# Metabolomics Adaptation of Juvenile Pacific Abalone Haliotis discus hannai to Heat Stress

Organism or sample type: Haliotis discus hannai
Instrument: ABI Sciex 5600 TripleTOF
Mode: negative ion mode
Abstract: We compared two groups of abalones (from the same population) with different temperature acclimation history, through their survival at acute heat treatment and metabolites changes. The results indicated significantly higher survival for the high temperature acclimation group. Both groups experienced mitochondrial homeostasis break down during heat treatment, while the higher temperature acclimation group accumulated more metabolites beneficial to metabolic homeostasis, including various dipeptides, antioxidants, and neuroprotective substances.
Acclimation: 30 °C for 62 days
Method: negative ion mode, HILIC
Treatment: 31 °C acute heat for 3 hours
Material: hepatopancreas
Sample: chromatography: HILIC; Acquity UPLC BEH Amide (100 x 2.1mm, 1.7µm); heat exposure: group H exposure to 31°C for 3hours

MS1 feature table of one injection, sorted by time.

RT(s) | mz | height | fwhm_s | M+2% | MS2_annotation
42 | 737.536 | 1.1e5 | 3 | - |
42 | 372.131 | 7.2e4 | 2 | - |
42 | 216.044 | 6.2e4 | 3 | - |
42 | 378.250 | 4.1e4 | 3 | - |
42 | 476.090 | 3.0e4 | 4 | - |
42 | 352.082 | 2.0e4 | 3 | - |
43 | 255.245 | 1.1e7 | 3 | - |
43 | 275.216 | 7.6e6 | 3 | - |
43 | 277.231 | 5.1e6 | 3 | - |
43 | 253.230 | 2.4e6 | 3 | - |
43 | 163.048 | 1.4e6 | 3 | - |
43 | 91.059 | 8.3e5 | 3 | - |
43 | 202.028 | 5.6e5 | 2 | - |
43 | 367.234 | 4.8e5 | 2 | - |
43 | 292.080 | 1.5e5 | 2 | - |
43 | 492.324 | 1.5e5 | 2 | - |
43 | 395.266 | 9.7e4 | 3 | - |
43 | 376.236 | 5.3e4 | 3 | - |
43 | 248.108 | 4.3e4 | 2 | - |
43 | 377.070 | 4.1e4 | 3 | - |
43 | 143.078 | 3.3e4 | 3 | - |
43 | 208.039 | 3.2e4 | 4 | - |
43 | 440.231 | 2.5e4 | 3 | - |
43 | 204.024 | 2.5e4 | 3 | - |
43 | 442.245 | 2.4e4 | 3 | - |
43 | 414.180 | 2.4e4 | 3 | - |
43 | 632.489 | 2.4e4 | 2 | - |
43 | 286.230 | 2.0e4 | 3 | - |
44 | 227.212 | 2.0e6 | 3 | - |
44 | 251.213 | 2.2e5 | 3 | - |
44 | 175.027 | 2.0e5 | 3 | - |
44 | 363.210 | 7.3e4 | 2 | - |
44 | 362.253 | 4.3e4 | 2 | - |
44 | 597.267 | 2.4e4 | 3 | - |
44 | 149.993 | 2.1e4 | 4 | - |
44 | 364.234 | 2.0e4 | 3 | - |
44 | 225.197 | 3.7e5 | 2 | - |
44 | 767.526 | 2.5e5 | 2 | - |
44 | 769.542 | 2.4e5 | 4 | 11 |
44 | 218.023 | 2.0e5 | 3 | - | C6H8N3O4S-
44 | 278.063 | 2.6e4 | 2 | - |
44 | 343.245 | 2.3e4 | 3 | - |
45 | 296.074 | 9.0e4 | 3 | - |
45 | 213.197 | 6.6e4 | 3 | - |
45 | 741.509 | 2.6e4 | 4 | - |
46 | 129.062 | 6.2e6 | 4 | 1 |
46 | 199.180 | 1.7e5 | 2 | - |
46 | 281.115 | 8.8e4 | 3 | - |
46 | 299.050 | 6.7e4 | 3 | - |
46 | 101.065 | 4.9e4 | 4 | - |
46 | 345.262 | 2.3e4 | 4 | - |
46 | 85.033 | 2.1e4 | 3 | - |
46 | 315.213 | 3.1e5 | 3 | - |
46 | 207.149 | 4.0e4 | 3 | - |
46 | 205.134 | 3.1e4 | 2 | - |
46 | 257.952 | 2.0e4 | 4 | - |
47 | 319.243 | 7.2e5 | 3 | - |
47 | 317.228 | 6.9e5 | 3 | - |
47 | 291.210 | 1.9e5 | 3 | - |
47 | 331.207 | 1.4e5 | 3 | - |
47 | 337.255 | 1.4e5 | 2 | - |
47 | 297.260 | 1.1e5 | 3 | - |
47 | 289.195 | 1.1e5 | 2 | - |
47 | 329.192 | 1.1e5 | 3 | - |
47 | 295.242 | 8.0e4 | 3 | - |
47 | 587.258 | 6.8e4 | 2 | - |
47 | 157.131 | 5.0e4 | 2 | - |
47 | 321.259 | 4.7e4 | 3 | - |
47 | 164.046 | 4.3e4 | 4 | - |
47 | 271.241 | 3.5e4 | 3 | - |
47 | 155.080 | 3.3e4 | 4 | - |
47 | 305.191 | 3.1e4 | 3 | - |
47 | 361.256 | 2.9e4 | 3 | - |
47 | 294.231 | 2.8e4 | 3 | - |
47 | 563.258 | 2.5e4 | 8 | - |
47 | 313.196 | 2.4e4 | 3 | - |
47 | 302.235 | 2.3e4 | 3 | - |
47 | 371.217 | 1.9e4 | 4 | - |
48 | 335.240 | 6.1e5 | 3 | - |
48 | 533.283 | 2.8e5 | 2 | 7 |
48 | 333.224 | 2.1e5 | 3 | - |
48 | 269.225 | 4.2e4 | 3 | - |
48 | 169.094 | 2.3e4 | 4 | - |
48 | 155.078 | 1.8e4 | 5 | - |
48 | 273.042 | 2.8e4 | 3 | - |
49 | 76.973 | 3.7e4 | 7 | - |
49 | 225.171 | 2.2e4 | 6 | - |
50 | 337.136 | 3.6e5 | 3 | - |
50 | 319.124 | 1.8e4 | 4 | - |
50 | 385.265 | 2.9e5 | 3 | 2 |
50 | 421.244 | 1.2e5 | 3 | - |
50 | 448.264 | 6.0e4 | 4 | - |
50 | 515.335 | 4.5e4 | 3 | - |
50 | 423.240 | 3.7e4 | 3 | - |
50 | 549.322 | 1.7e4 | 4 | - |
51 | 415.240 | 1.7e4 | 3 | - |
53 | 95.956 | 3.0e4 | 12 | - |
55 | 580.228 | 4.9e4 | 3 | 88 |
56 | 80.921 | 3.3e6 | 6 | - |
57 | 78.923 | 3.0e6 | 7 | - |
